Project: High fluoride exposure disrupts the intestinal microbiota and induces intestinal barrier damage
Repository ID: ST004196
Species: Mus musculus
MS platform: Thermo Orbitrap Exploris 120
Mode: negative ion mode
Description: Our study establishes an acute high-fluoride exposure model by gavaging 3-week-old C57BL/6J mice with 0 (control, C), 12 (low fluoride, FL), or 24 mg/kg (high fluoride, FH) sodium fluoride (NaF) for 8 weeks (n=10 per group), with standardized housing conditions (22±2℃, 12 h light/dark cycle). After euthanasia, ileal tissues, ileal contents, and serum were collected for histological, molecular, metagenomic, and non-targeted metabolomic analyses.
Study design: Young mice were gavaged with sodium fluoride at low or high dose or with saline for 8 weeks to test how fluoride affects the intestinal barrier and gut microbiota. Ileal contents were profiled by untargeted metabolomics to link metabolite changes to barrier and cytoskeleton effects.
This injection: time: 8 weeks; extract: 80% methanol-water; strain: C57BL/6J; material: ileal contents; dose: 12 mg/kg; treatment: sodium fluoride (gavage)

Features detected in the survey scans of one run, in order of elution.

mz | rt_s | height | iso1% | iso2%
617.1535 | 49 | 9.4e5 | - | -
287.9847 | 49 | 7.1e5 | - | -
191.9943 | 50 | 9.1e5 | - | -
399.0452 | 51 | 9.2e5 | - | -
75.0086 | 51 | 1.8e6 | - | -
303.9204 | 51 | 6.3e5 | - | -
339.8966 | 51 | 9.5e5 | 10 | 93
112.9853 | 51 | 1.7e6 | - | -
235.0389 | 53 | 1.0e6 | 9 | -
75.0086 | 54 | 2.0e6 | - | -
241.0018 | 54 | 8.0e5 | - | -
224.0229 | 54 | 6.0e5 | - | -
190.9280 | 54 | 9.3e5 | - | -
254.9811 | 55 | 2.5e6 | 7 | 6
126.9526 | 55 | 9.8e5 | - | -
146.9383 | 55 | 4.2e5 | - | -
601.1280 | 55 | 2.3e6 | 23 | 9
607.1714 | 55 | 1.1e6 | 23 | -
235.9255 | 56 | 9.1e5 | - | -
203.0669 | 56 | 1.7e6 | - | -
150.0418 | 56 | 8.0e5 | - | -
841.2637 | 56 | 4.3e5 | 92 | -
262.0014 | 56 | 9.5e5 | - | -
519.1559 | 56 | 8.7e5 | 19 | -
281.9853 | 56 | 5.8e5 | - | -
922.2891 | 56 | 4.3e5 | 56 | -
605.1925 | 56 | 1.0e6 | 31 | -
236.0771 | 56 | 8.7e5 | - | -
164.0383 | 56 | 4.5e5 | - | -
755.2450 | 57 | 2.2e6 | 33 | -
593.1923 | 57 | 1.5e6 | 25 | -
231.0981 | 57 | 1.1e6 | - | -
763.1802 | 57 | 9.4e5 | 30 | -
665.2127 | 57 | 9.3e5 | 26 | -
400.0480 | 57 | 8.9e5 | - | -
187.0721 | 57 | 7.8e5 | - | -
723.2188 | 57 | 7.8e5 | 30 | -
591.1767 | 57 | 6.7e5 | 29 | -
252.0178 | 57 | 6.0e5 | - | -
271.1028 | 57 | 5.6e5 | - | -
